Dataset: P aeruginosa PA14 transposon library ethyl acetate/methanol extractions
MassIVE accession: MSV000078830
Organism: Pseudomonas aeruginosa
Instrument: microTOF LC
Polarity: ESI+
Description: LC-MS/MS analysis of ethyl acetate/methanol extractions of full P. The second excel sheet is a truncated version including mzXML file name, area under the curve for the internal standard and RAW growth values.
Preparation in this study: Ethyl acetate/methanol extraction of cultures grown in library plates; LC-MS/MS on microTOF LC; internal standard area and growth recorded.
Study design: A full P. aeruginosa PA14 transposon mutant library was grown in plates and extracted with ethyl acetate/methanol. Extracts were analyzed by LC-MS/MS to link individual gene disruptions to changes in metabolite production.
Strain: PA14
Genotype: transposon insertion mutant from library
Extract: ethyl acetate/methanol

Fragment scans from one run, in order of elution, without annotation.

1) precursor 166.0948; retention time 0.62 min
77.0402 20
79.0558 7
91.0545 28
92.0595 8
93.0726 12
95.0504 20
96.0524 6
103.0571 100
104.0603 29
105.0485 27
118.0698 7
119.0778 15
120.0854 94
121.0847 9

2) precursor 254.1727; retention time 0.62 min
93.0467 3
103.0530 3
121.0806 3
125.0724 10
147.0418 3
154.0748 3
167.1205 18
168.1254 3
185.0471 3
185.1078 5
195.1160 100
196.1153 14
205.0788 3
237.1341 3

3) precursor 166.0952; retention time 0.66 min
77.0388 9
79.0539 8
91.0556 15
93.0694 7
95.0501 16
102.0458 8
103.0567 100
104.0618 9
105.0469 17
107.0571 4
118.0702 7
119.0786 4
120.0844 64
121.0862 15

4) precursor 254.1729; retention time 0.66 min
70.9624 2
98.0614 4
122.1134 2
123.1015 2
125.0742 12
130.1656 3
154.0796 2
167.1172 13
195.1156 100
196.1199 8

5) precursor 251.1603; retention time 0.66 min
70.0686 11
82.0547 11
98.0677 11
99.0675 12
137.0461 8
154.0717 9
166.0606 23
167.1204 34
178.1412 24
180.9167 9
194.1469 10
195.1145 100
224.0640 8
237.1390 8

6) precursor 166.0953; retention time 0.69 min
77.0358 5
91.0588 14
93.0688 7
95.0488 13
96.0581 5
97.9918 4
103.0572 100
104.0643 3
105.0482 42
106.0649 5
117.0602 4
119.0756 7
120.0831 64
121.0870 3

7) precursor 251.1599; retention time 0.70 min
86.0984 6
98.0612 8
122.0991 6
125.0734 9
167.1166 13
178.1351 13
193.1000 6
195.1143 100

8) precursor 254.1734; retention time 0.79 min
98.0605 7
99.0673 6
125.0751 13
140.0015 6
150.0942 7
154.0774 6
167.1219 25
169.1298 9
194.1339 13
195.1172 100
196.1245 29
197.1152 6
208.0550 7
237.1582 6

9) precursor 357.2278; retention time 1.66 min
70.0754 11
84.0412 10
86.0971 12
130.0532 27
130.1043 8
147.0790 51
148.0729 18
183.1474 8
211.1468 25
228.1084 9
244.1306 100
245.1461 9
261.9920 13
285.0836 9

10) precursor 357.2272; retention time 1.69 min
70.0675 8
86.0987 6
87.1070 4
98.0614 4
101.1158 4
130.0567 8
131.0544 4
147.0792 41
175.1172 4
183.1481 11
227.1046 8
244.1312 100
245.1309 19
268.1456 5

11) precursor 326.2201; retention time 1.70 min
70.0661 10
71.0699 7
86.0991 17
116.0734 6
117.0743 5
164.0708 5
180.0480 5
190.0305 8
191.0511 4
213.1260 100
214.1209 4
229.1492 4
257.0736 4
316.0923 5

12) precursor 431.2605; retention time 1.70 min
120.0585 6
185.0987 8
187.1450 17
188.0732 28
189.0740 10
205.1008 6
208.0923 7
217.1181 100
218.1174 11
229.1106 8
244.1193 6
245.1062 10
274.1420 8
332.1434 8

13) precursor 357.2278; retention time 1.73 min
71.0699 4
84.0440 3
86.0987 3
87.0951 2
130.0522 25
131.0545 3
147.0782 48
148.0844 5
183.1539 5
198.1306 4
227.1055 9
244.1321 100
245.1375 5
246.1353 4

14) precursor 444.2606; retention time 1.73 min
140.0738 47
141.0692 13
169.1329 13
173.1346 15
184.1116 91
185.0965 12
185.1678 27
202.1241 13
212.1090 26
213.0932 28
215.1413 100
230.1158 69
231.1189 11
244.1287 28

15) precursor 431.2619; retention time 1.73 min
70.0653 10
86.0971 14
170.0599 15
171.1132 14
187.1477 9
188.0724 13
197.1266 21
199.1284 9
215.1482 7
217.1189 100
218.1257 10
222.1601 8
316.1378 7
332.1447 9

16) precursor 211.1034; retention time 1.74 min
95.0367 10
110.0721 17
114.1005 8
143.0805 12
154.0956 12
162.1092 12
168.0684 100
169.0783 24
181.0799 10
182.0789 11
183.0968 45
193.0829 9
196.0699 54
197.0723 24

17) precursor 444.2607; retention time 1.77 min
86.0988 18
98.0630 11
140.0723 22
157.0995 15
173.1328 14
184.1119 25
185.0923 19
185.1637 16
188.0706 13
212.1035 26
215.1431 93
230.1176 100
231.1170 13
244.1315 18

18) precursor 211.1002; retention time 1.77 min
105.0422 6
110.0722 5
138.1229 6
141.0597 11
167.0562 5
168.0729 100
169.0737 10
180.0693 7
181.0800 16
182.1130 6
183.0947 56
184.1030 6
196.0665 37
197.0712 10

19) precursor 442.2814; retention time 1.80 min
70.0682 12
86.0965 9
140.0773 4
147.0760 5
185.1668 18
186.1757 5
213.0925 17
215.1460 6
226.1203 5
229.1561 7
230.1172 100
231.1149 7
244.1311 14
312.1501 5

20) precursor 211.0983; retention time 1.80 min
114.1005 5
116.0560 6
118.0557 7
132.0560 6
140.0547 6
156.0800 6
167.0479 9
168.0700 100
169.0789 29
182.0902 7
183.0923 64
184.1011 10
196.0685 37
197.0690 11

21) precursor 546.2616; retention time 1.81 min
116.0741 6
127.0937 6
148.0610 5
157.1021 21
185.0947 38
187.1086 23
202.1227 10
215.1431 10
217.0803 9
230.1129 10
235.0944 47
314.1437 7
332.1479 100
333.1523 13

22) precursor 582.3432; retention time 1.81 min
84.0512 12
129.1045 90
130.1056 24
147.1189 13
169.1386 12
212.1009 25
215.1399 100
216.1450 18
240.1404 60
252.0704 13
343.2379 20
368.1973 25
382.1963 20
465.2560 16

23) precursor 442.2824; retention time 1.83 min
70.0669 6
86.0986 11
133.0615 3
147.0791 4
173.1327 3
185.1655 11
213.0916 14
230.1171 100
231.1213 7
244.1311 5
329.1860 4

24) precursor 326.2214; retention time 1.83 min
70.0643 7
86.0972 10
116.0755 23
119.0483 6
120.0588 5
126.0540 5
183.1484 5
195.0900 7
211.1502 12
213.1262 100
214.1307 5
215.1391 9
229.1572 11
262.0235 5

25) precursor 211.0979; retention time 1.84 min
116.0492 3
134.0559 3
141.0550 3
156.0802 4
168.0717 100
169.0740 10
181.0828 7
182.0874 4
183.0942 39
184.1024 6
185.0843 2
196.0653 38
197.0694 13
209.0684 2

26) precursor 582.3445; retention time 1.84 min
129.1051 98
130.1049 7
169.1305 6
215.1432 100
222.1319 8
223.0721 8
239.1547 7
240.1354 26
343.2379 19
351.1681 20
368.1948 16
465.2418 15
564.3109 8
565.2998 9

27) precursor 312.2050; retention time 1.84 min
70.0700 19
84.0472 11
102.0525 9
116.0710 59
144.0735 10
147.0804 12
169.1379 13
171.0340 13
194.0853 13
197.1340 10
201.1274 11
213.1275 100
214.1299 29
226.1492 10

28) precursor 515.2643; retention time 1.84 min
70.0688 15
141.1025 12
155.0846 36
169.1033 14
186.1284 21
198.1196 11
214.1213 15
230.1221 17
244.1338 39
284.1234 25
302.1372 100
303.1419 18
334.7290 11
347.6556 11

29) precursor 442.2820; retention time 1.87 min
70.0679 7
86.0985 10
130.0512 4
133.0628 5
147.0786 3
173.1310 4
185.1665 7
213.0898 15
227.1068 2
229.1562 2
230.1169 100
231.1169 7
244.1310 17
329.1824 2

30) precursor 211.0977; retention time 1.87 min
168.0710 100
169.0739 8
181.0783 2
182.0851 8
183.0945 41
184.0994 6
193.0756 2
196.0656 45
197.0706 12
